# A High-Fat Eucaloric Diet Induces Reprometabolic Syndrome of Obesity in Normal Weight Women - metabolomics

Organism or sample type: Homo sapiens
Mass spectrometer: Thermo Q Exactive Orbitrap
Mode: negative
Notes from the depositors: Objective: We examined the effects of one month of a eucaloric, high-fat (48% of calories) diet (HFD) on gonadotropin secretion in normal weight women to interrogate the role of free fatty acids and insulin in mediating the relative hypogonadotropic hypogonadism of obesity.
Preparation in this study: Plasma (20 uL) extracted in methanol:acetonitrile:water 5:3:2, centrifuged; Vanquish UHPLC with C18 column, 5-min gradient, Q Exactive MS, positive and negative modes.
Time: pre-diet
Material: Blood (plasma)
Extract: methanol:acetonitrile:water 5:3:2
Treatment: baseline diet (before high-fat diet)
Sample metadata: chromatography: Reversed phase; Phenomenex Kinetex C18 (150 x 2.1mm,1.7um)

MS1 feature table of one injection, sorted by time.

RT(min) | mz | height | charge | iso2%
4.49 | 97.028 | 1.0e4 | - | -
4.49 | 83.026 | 2.0e4 | - | -
4.49 | 93.044 | 1.1e4 | - | -
4.49 | 149.054 | 1.0e4 | - | -
4.50 | 156.066 | 1.3e4 | - | -
4.50 | 235.872 | 9.6e3 | - | -
4.51 | 172.963 | 1.0e4 | - | -
4.51 | 88.039 | 1.0e4 | - | -
4.51 | 253.866 | 2.1e4 | - | -
4.51 | 142.974 | 1.5e4 | - | -
4.51 | 276.879 | 1.5e4 | - | -
4.51 | 125.071 | 1.3e4 | - | -
4.51 | 100.022 | 9.8e3 | - | -
4.52 | 199.919 | 1.1e4 | - | -
4.52 | 112.026 | 1.0e4 | - | -
4.52 | 162.019 | 9.0e3 | - | -
4.54 | 151.025 | 1.2e4 | - | -
4.54 | 288.899 | 9.8e3 | - | -
4.54 | 136.039 | 9.2e3 | - | -
4.54 | 123.007 | 9.0e3 | - | -
4.55 | 147.055 | 1.2e4 | - | -
4.55 | 93.000 | 9.4e3 | - | -
4.56 | 129.018 | 9.5e3 | - | -
4.56 | 115.943 | 9.0e3 | - | -
4.56 | 117.931 | 1.5e4 | - | -
4.56 | 116.934 | 1.3e4 | - | -
4.56 | 198.051 | 1.2e4 | - | -
4.56 | 192.041 | 1.2e4 | - | -
4.56 | 256.919 | 1.1e4 | - | -
4.56 | 183.052 | 1.1e4 | - | -
4.56 | 176.894 | 1.1e4 | - | -
4.56 | 184.889 | 1.1e4 | - | -
4.56 | 262.819 | 9.4e3 | - | -
4.57 | 269.861 | 1.7e4 | - | -
4.57 | 172.949 | 1.1e4 | - | -
4.57 | 122.032 | 1.0e4 | - | -
4.57 | 159.030 | 9.5e3 | - | -
4.58 | 196.910 | 1.4e4 | - | -
4.59 | 141.091 | 1.3e4 | - | -
4.59 | 252.865 | 1.2e4 | - | -
